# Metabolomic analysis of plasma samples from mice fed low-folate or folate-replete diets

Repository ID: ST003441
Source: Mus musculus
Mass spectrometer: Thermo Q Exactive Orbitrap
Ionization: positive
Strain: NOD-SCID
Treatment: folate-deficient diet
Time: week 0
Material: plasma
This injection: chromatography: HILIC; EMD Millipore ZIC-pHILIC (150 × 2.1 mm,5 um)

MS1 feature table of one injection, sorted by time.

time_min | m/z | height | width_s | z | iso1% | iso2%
14.10 | 131.129 | 1.0e5 | 17 | - | - | -
14.10 | 229.091 | 9.7e4 | 19 | - | - | -
14.12 | 371.212 | 1.1e6 | 13 | 1 | 13 | -
14.12 | 116.071 | 7.8e5 | 20 | - | - | -
14.12 | 349.230 | 5.6e5 | 12 | - | - | -
14.12 | 70.065 | 4.8e5 | 22 | - | - | -
14.12 | 393.194 | 2.9e5 | 14 | - | - | -
14.12 | 381.220 | 2.4e5 | 12 | - | - | -
14.12 | 803.525 | 1.6e5 | 17 | - | - | -
14.12 | 803.404 | 1.4e5 | 18 | - | - | -
14.12 | 803.584 | 1.3e5 | 17 | - | - | -
14.12 | 114.103 | 1.1e5 | 13 | - | - | -
14.12 | 205.086 | 9.1e4 | 67 | - | - | -
14.14 | 184.124 | 8.2e5 | 19 | - | - | -
14.14 | 179.090 | 3.5e5 | 20 | - | - | -
14.14 | 184.130 | 2.4e5 | 20 | - | - | -
14.14 | 909.993 | 2.0e5 | 14 | - | - | -
14.14 | 167.104 | 2.0e5 | 18 | - | - | -
14.14 | 803.464 | 1.8e5 | 19 | - | - | -
14.14 | 359.238 | 1.6e5 | 11 | - | - | -
14.14 | 254.092 | 1.6e5 | 18 | - | - | -
14.14 | 180.074 | 1.5e5 | 17 | - | - | -
14.16 | 175.113 | 9.5e5 | 20 | - | - | -
14.16 | 73.065 | 7.2e5 | 6 | - | - | -
14.16 | 175.109 | 3.5e5 | 18 | - | - | -
14.16 | 207.109 | 2.6e5 | 20 | - | - | -
14.16 | 213.075 | 2.2e5 | 19 | - | - | -
14.16 | 175.131 | 1.8e5 | 20 | - | - | -
14.16 | 365.206 | 1.7e5 | 305 | - | - | -
14.16 | 253.096 | 1.2e5 | 25 | - | - | -
14.16 | 415.176 | 1.2e5 | 16 | - | - | -
14.18 | 175.060 | 2.1e5 | 19 | - | - | -
14.18 | 219.109 | 1.9e5 | 22 | - | - | -
14.18 | 198.104 | 1.7e5 | 20 | - | - | -
14.18 | 75.075 | 9.2e4 | 7 | - | - | -
14.18 | 918.595 | 8.8e4 | 8 | - | - | -
14.20 | 175.144 | 1.3e5 | 17 | - | - | -
14.22 | 975.060 | 2.6e5 | 5 | - | - | -
14.22 | 915.459 | 1.3e5 | 10 | - | - | -
14.22 | 853.242 | 1.1e5 | 7 | 2 | 157 | -
